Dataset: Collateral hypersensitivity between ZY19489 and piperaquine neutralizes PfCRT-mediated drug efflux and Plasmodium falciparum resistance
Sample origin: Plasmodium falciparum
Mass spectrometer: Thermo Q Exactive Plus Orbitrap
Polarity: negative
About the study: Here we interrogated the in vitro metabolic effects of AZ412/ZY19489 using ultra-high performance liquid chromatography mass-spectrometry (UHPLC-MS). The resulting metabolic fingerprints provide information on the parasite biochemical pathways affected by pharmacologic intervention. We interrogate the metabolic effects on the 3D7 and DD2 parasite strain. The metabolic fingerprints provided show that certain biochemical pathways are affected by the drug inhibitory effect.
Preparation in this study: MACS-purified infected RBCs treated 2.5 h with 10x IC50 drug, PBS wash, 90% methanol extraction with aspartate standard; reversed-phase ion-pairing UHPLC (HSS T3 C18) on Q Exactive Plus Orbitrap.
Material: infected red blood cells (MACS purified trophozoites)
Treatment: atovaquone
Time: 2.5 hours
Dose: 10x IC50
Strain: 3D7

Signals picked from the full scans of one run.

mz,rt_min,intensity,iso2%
304.053,20.11,5.4e4,-
404.282,20.12,4.4e5,-
515.333,20.12,2.9e5,-
265.182,20.12,2.8e5,-
390.249,20.12,2.5e5,-
470.398,20.12,1.6e5,-
514.337,20.12,1.3e5,-
389.253,20.12,1.3e5,-
346.242,20.12,1.2e5,-
386.276,20.12,1.1e5,-
920.426,20.12,1.0e5,-
448.309,20.12,1.0e5,-
402.267,20.12,1.0e5,-
429.327,20.12,9.0e4,-
276.055,20.12,8.9e4,-
355.270,20.12,8.6e4,-
334.181,20.12,8.6e4,-
254.250,20.12,7.7e4,-
492.382,20.12,6.5e4,-
413.377,20.12,5.6e4,-
459.709,20.12,5.5e4,-
347.235,20.13,3.9e5,-
477.354,20.13,2.9e5,-
455.315,20.13,1.9e5,-
410.256,20.13,1.9e5,-
476.358,20.13,1.6e5,-
301.206,20.13,1.6e5,-
413.267,20.13,1.5e5,-
403.239,20.13,1.4e5,-
486.429,20.13,8.3e4,-
413.340,20.13,7.0e4,-
498.292,20.13,6.5e4,-
304.193,20.13,6.4e4,-
416.303,20.13,6.3e4,-
534.393,20.13,5.6e4,-
315.267,20.13,5.3e4,-
373.264,20.14,1.6e5,-
333.233,20.14,7.4e4,-
473.287,20.14,6.3e4,-
402.249,20.14,6.2e4,-
